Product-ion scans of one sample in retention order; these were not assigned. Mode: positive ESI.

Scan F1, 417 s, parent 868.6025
570.351(999)
571.356(377)
104.108(363)
511.280(300)
512.279(105)

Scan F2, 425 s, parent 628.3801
188.091(999)
544.332(393)
122.063(329)
220.032(274)
206.102(272)
276.060(240)
152.069(235)
140.074(128)
545.345(128)
277.068(108)
341.305(108)
177.086(88)
96.046(88)
135.004(71)

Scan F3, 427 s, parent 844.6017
546.349(999)
487.278(447)
547.352(289)
146.982(173)
488.288(158)
341.303(65)
548.352(52)
279.226(43)
349.231(42)

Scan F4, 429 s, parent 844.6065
546.350(999)
487.275(288)
547.343(173)
488.275(169)
146.987(77)
123.120(73)
184.072(64)
231.079(62)
342.311(59)
191.107(53)
428.291(48)
146.086(47)
163.138(46)
347.213(46)

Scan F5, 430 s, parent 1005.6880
524.369(999)
184.073(765)
525.376(342)
482.318(241)
526.286(225)
341.302(131)
464.307(77)
526.385(77)
546.353(72)
185.078(61)
522.349(59)
483.323(52)
527.287(51)
504.302(45)

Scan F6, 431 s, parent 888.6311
482.322(999)
341.304(737)
483.323(326)
464.307(260)
342.306(193)
313.270(58)
216.063(55)
421.275(53)
484.336(49)
479.327(46)

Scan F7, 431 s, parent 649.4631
649.463(999)
335.219(242)
184.073(116)
308.051(101)
337.231(97)
154.049(95)
351.196(88)
120.081(85)
305.972(83)
214.129(81)
189.112(77)
123.079(72)
536.233(72)
427.235(70)

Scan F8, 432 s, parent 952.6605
546.352(999)
547.357(369)
104.106(175)
487.280(123)
488.279(55)
105.112(48)
548.367(46)

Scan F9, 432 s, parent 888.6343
546.349(999)
482.322(938)
341.304(541)
104.107(273)
547.351(239)
483.324(197)
487.275(187)
464.310(135)
339.287(126)
105.110(121)
488.278(121)
342.310(103)
184.070(96)
198.051(92)

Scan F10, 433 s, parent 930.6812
524.370(999)
525.367(201)
184.070(117)
546.347(89)
104.109(83)
526.374(41)

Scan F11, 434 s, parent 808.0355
546.348(999)
547.356(319)
184.073(257)
104.107(241)
487.289(107)
524.371(107)
548.359(100)
525.372(55)
488.293(48)
105.112(41)
546.280(40)

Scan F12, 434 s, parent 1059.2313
546.352(999)
524.367(449)
547.355(371)
525.373(171)
1047.741(107)
548.357(94)
104.106(87)
1048.734(61)
526.376(57)

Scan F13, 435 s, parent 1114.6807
524.369(999)
525.374(310)
546.350(134)
104.109(85)
526.377(61)
184.074(51)
547.353(42)

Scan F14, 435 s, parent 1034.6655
524.370(999)
546.354(327)
525.373(285)
104.108(92)
526.376(75)
547.359(67)
184.073(57)

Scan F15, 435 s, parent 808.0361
546.351(999)
547.353(327)
104.108(234)
184.074(188)
548.345(80)
487.270(79)
524.365(61)
525.379(47)

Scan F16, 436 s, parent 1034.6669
524.368(999)
546.352(292)
525.373(280)
547.358(108)
104.109(75)
184.071(67)
526.377(48)

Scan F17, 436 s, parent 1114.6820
524.370(999)
525.373(301)
546.357(154)
526.377(65)
184.072(56)

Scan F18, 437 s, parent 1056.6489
546.350(999)
547.353(337)
524.370(141)
104.107(131)
525.375(67)
548.351(60)
487.276(46)

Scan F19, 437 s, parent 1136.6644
546.350(999)
524.370(503)
547.356(345)
525.371(155)
104.108(105)
487.294(87)
548.366(60)

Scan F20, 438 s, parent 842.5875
546.351(999)
547.353(306)
487.278(265)
104.108(215)
488.280(64)
548.355(51)

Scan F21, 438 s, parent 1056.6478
546.351(999)
547.351(436)
104.111(147)
487.280(97)
548.306(78)
548.356(72)
301.152(68)
524.363(58)
591.297(57)
591.333(47)
105.113(42)
530.320(42)

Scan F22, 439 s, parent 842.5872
546.348(999)
487.281(491)
104.107(294)
547.359(288)
488.283(107)
466.286(43)
548.376(41)

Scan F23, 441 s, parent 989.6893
524.368(999)
525.373(299)
546.350(209)
466.323(184)
104.109(77)
547.356(55)
184.071(54)
467.325(53)

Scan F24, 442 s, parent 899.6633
455.333(999)
466.325(582)
456.333(286)
467.321(270)
294.314(92)
312.322(87)
448.318(66)
468.310(45)
468.346(44)

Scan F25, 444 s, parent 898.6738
466.325(999)
455.333(988)
467.314(222)
456.330(208)
448.311(125)
468.323(91)
457.335(76)
312.321(63)
313.331(63)
467.266(57)
294.311(51)
184.072(49)
142.023(46)
462.266(43)

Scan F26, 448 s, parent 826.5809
341.304(999)
421.269(307)
342.307(214)
526.310(181)
508.303(126)
260.050(91)
155.009(74)
106.051(67)
422.275(64)
88.041(60)
354.293(55)
527.315(47)
530.348(46)
173.021(43)

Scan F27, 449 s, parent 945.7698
345.236(999)
346.241(204)
173.017(111)
323.260(80)
555.260(78)
455.329(75)
281.077(59)
352.117(55)
347.244(54)
645.536(54)
348.242(50)
229.039(45)
549.323(45)
465.323(44)

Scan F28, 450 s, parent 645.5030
346.272(999)
345.239(626)
347.275(191)
347.225(87)
348.263(67)
343.218(64)
469.367(59)
181.112(50)
365.198(47)
180.113(45)
607.459(43)
279.232(42)
314.145(41)
285.264(40)

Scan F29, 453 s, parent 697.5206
697.521(999)
165.053(27)
168.058(25)
219.063(24)
133.090(23)
169.025(22)
239.174(22)
95.050(21)
136.008(20)
203.128(19)
278.288(19)
285.039(18)
393.298(18)
221.109(18)

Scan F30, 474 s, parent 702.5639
348.285(999)
184.072(691)
377.263(392)
349.288(243)
347.192(185)
378.269(108)

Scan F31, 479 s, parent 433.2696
151.076(999)
113.000(421)
169.025(252)
123.042(144)
165.091(112)
123.080(103)
152.078(83)
121.100(71)
139.016(59)
153.084(59)
109.104(56)
189.131(42)

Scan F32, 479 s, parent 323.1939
186.221(999)
184.204(140)

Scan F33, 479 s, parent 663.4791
663.475(999)
348.287(478)
542.250(217)
335.255(195)
349.279(126)
350.236(123)
337.259(109)
337.231(108)
661.467(100)
660.407(93)
349.236(74)
311.302(73)
137.066(66)
103.079(61)

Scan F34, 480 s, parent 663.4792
663.479(999)
349.235(202)
542.247(126)
543.269(113)
661.460(105)
135.120(96)
279.234(94)
323.188(71)
86.064(68)
121.105(62)
259.215(61)
155.103(60)
477.425(60)
349.287(60)

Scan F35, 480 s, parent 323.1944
186.219(999)
184.205(160)

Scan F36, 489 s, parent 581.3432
145.086(999)
339.286(647)
184.073(383)
340.289(109)
104.109(105)
341.301(68)
198.977(66)
185.077(64)
113.098(58)
484.240(53)
339.242(50)
135.114(47)
179.071(46)
155.014(44)

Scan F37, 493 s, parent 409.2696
113.000(999)
169.023(275)
151.074(249)
133.100(67)
145.105(62)
93.075(58)
111.051(58)
115.006(58)
227.143(58)
184.126(52)
137.095(51)
221.122(51)
142.118(50)
191.101(49)

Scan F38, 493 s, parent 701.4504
184.072(999)
373.209(576)
374.212(150)

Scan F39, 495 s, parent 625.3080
622.024(999)
269.014(693)
623.030(334)
463.213(272)
625.305(192)
539.999(175)
373.208(145)
477.988(131)
287.022(130)
464.223(116)
558.017(111)
393.963(110)
567.359(108)
177.119(99)

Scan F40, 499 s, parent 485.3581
485.354(999)
321.275(230)
201.050(103)
322.295(91)
165.099(85)
349.211(84)
322.269(78)
483.328(69)
483.379(68)
253.109(67)
284.261(61)
162.031(58)
107.088(57)
178.088(56)

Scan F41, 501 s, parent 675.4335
349.211(999)
373.203(271)
350.205(144)
112.075(79)
673.370(77)
371.150(70)
131.066(68)
166.092(68)
181.127(68)
434.239(67)
274.024(64)
267.289(63)
338.125(63)
215.069(60)

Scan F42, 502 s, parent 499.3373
499.337(999)
155.012(191)
140.071(148)
184.074(137)
276.162(63)
179.163(60)
407.275(59)
91.058(54)
227.144(51)
251.110(51)
349.196(51)
123.031(49)
177.057(48)
209.082(48)

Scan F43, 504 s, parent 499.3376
499.337(999)
155.011(372)
98.986(88)
157.099(76)
140.066(75)
184.072(61)
199.152(57)
215.164(56)
325.172(51)
86.096(50)
312.220(46)
187.149(46)
331.146(46)
307.147(45)

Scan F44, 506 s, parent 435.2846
113.000(999)
169.025(532)
95.089(122)
137.061(95)
127.038(42)
433.283(41)

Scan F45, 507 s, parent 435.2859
113.000(999)
169.025(568)
137.060(217)
177.091(163)
109.102(133)
178.089(81)
167.140(75)
131.003(74)
97.103(66)
124.993(64)
77.040(63)
95.048(62)
171.106(60)
82.075(60)

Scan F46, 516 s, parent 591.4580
591.455(999)
321.240(230)
293.207(207)
322.248(121)
121.102(72)
454.247(59)
294.215(58)
184.076(51)
453.222(50)
310.303(49)
176.992(48)
157.097(47)
137.061(45)
113.096(44)

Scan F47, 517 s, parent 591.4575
591.459(999)
321.239(220)
293.204(189)
294.211(87)
184.072(85)
479.269(68)
322.239(58)
176.995(55)
85.015(52)
189.127(45)
372.304(45)
589.385(43)
337.149(41)
123.040(40)

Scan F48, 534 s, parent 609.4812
327.223(999)
269.013(413)
184.072(170)
328.228(157)
447.209(156)
104.105(103)
607.361(77)
304.173(53)
607.429(48)
139.116(44)
222.078(42)
229.196(42)
448.234(42)
379.167(42)

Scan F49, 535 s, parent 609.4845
327.223(999)
269.015(414)
447.221(314)
328.220(158)
104.107(110)
277.110(96)
219.100(84)
184.077(73)
465.239(72)
270.030(71)
153.052(67)
337.244(63)
607.329(62)
305.101(60)

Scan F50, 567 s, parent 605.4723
605.473(999)
307.222(487)
321.238(237)
308.226(118)
322.242(89)
447.219(40)
123.042(23)
269.009(22)
176.984(20)

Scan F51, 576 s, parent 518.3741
361.191(999)
305.127(304)
417.254(217)
135.006(209)
362.192(208)
473.313(183)
306.126(132)
184.888(82)
474.321(77)
453.230(70)
123.085(67)
176.987(65)
193.089(63)
231.101(62)

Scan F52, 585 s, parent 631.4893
333.240(999)
321.237(471)
334.247(160)
135.003(108)
322.239(85)
497.259(65)
629.489(55)
541.408(54)
227.041(52)
251.114(50)
515.370(48)
329.157(48)
629.551(46)
137.136(45)

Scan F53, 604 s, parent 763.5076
184.072(999)
717.501(410)
718.497(230)
185.078(131)
133.084(124)
226.951(121)
233.171(110)
271.148(104)
625.414(96)
450.274(95)
461.260(95)
86.101(94)
315.003(90)
477.306(88)

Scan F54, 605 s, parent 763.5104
184.072(999)
717.507(373)
134.999(162)
226.952(125)
718.506(100)
115.075(96)
176.065(87)
760.570(82)
123.042(81)
169.044(80)
90.974(78)
237.107(78)
329.192(78)
313.192(71)

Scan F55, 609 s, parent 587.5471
587.543(999)
135.002(305)
176.990(156)
181.086(120)
205.078(105)
585.433(99)
308.118(86)
585.518(86)
232.112(77)
184.106(67)
322.077(67)
351.174(66)
419.207(66)
194.084(65)

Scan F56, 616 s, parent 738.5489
738.552(999)
135.005(211)
184.071(195)
133.086(187)
270.978(117)
277.138(107)
195.115(88)
401.012(87)
187.119(86)
123.043(85)
211.095(85)
143.122(85)
226.942(83)
165.102(82)

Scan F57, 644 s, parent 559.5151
559.518(999)
135.002(131)
237.149(75)
176.070(72)
162.051(60)
158.973(55)
196.065(53)
197.063(53)
98.989(52)
218.926(52)
219.140(52)
161.022(49)
279.158(49)
421.213(48)

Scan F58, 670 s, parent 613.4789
613.481(999)
135.004(251)
253.143(80)
277.100(74)
311.142(70)
270.979(68)
158.966(62)
215.164(62)
283.264(58)
189.059(57)
271.979(54)
293.110(54)
217.085(53)
111.072(50)

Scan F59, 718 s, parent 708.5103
551.330(999)
607.390(992)
663.455(636)
495.267(619)
552.329(392)
608.395(324)
664.463(296)
496.267(199)
439.207(105)
665.465(96)
609.390(61)
497.267(57)
708.511(54)
551.260(47)

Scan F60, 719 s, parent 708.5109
607.392(999)
551.329(869)
663.454(677)
495.266(565)
608.396(444)
664.456(331)
552.331(262)
496.269(159)
665.462(125)
609.391(92)
553.342(86)
708.513(50)

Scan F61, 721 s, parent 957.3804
226.953(999)
295.150(825)
294.935(249)
297.167(200)
296.157(162)
293.131(152)
297.126(142)
158.964(92)
291.125(84)
296.108(82)
291.146(74)
295.116(74)
293.098(68)
293.171(66)

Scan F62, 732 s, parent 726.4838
685.434(999)
686.441(460)
687.441(129)
135.004(42)

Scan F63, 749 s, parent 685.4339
685.430(999)
181.086(144)
683.638(77)
616.498(72)
237.103(65)
385.215(60)
176.066(58)
233.162(58)
481.258(56)
160.990(47)
179.071(47)
221.152(47)
615.494(47)
682.593(47)

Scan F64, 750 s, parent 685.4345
685.440(999)
181.085(103)
311.144(68)
683.627(68)
162.099(63)
255.121(63)
615.500(61)
381.194(59)
226.962(59)
425.203(59)
293.174(55)
287.059(54)
153.049(54)
555.279(53)

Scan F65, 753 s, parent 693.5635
693.565(999)
353.265(100)
175.039(58)
195.110(36)
560.509(35)
115.038(32)
354.278(32)
237.104(31)
295.151(30)
177.054(28)
251.127(28)
222.129(27)
365.147(26)
564.268(26)

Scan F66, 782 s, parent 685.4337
685.439(999)
172.977(99)
411.194(87)
193.086(82)
295.142(82)
123.040(78)
183.061(78)
221.116(74)
425.186(70)
132.981(69)
175.032(69)
430.270(69)
343.139(66)
343.061(62)

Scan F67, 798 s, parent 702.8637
226.952(999)
362.924(143)
158.966(109)
294.934(86)
200.952(54)
430.912(53)

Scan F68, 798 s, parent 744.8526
200.953(999)
336.927(721)
226.952(701)
404.910(358)
270.973(143)
472.903(143)
582.871(113)
481.262(102)
242.948(98)
446.907(92)
184.072(75)
352.890(72)
653.843(66)
379.929(63)

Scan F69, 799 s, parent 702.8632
226.951(999)
362.925(185)
158.965(137)
430.910(93)
294.939(88)

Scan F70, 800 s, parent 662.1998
542.253(999)
662.199(247)
543.254(218)
226.951(140)
200.951(136)
254.893(120)
90.980(61)
242.939(56)
481.265(55)
216.922(54)
544.237(50)
541.227(48)
276.911(46)
210.928(45)

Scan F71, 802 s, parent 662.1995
542.256(999)
662.199(348)
226.955(198)
543.249(136)
254.894(133)
158.960(95)
256.897(85)
320.882(84)
117.096(72)
238.903(70)
542.151(60)
306.901(59)
543.310(56)
544.245(51)

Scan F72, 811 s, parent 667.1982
622.031(999)
551.201(253)
623.037(244)
552.202(205)
540.003(124)
534.204(80)
535.196(75)
553.214(73)
542.255(62)
604.845(61)
551.154(58)
533.187(57)
558.003(55)
532.871(50)

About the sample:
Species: Mus musculus
Instrument: maXis 4G
Study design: Mice were gavaged with vehicle or bile acids (glycocholic, taurocholic, a mix of novel phenylalanocholic, leucocholic and tyrosocholic acids, and PLT). Feces, blood and gut and liver tissues were sampled to follow bile acid metabolism and distribution.
Extract: methanol-water (7:3)
Treatment: glycocholic acid gavage
Material: caecum
Data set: Bile acids gavage experiment
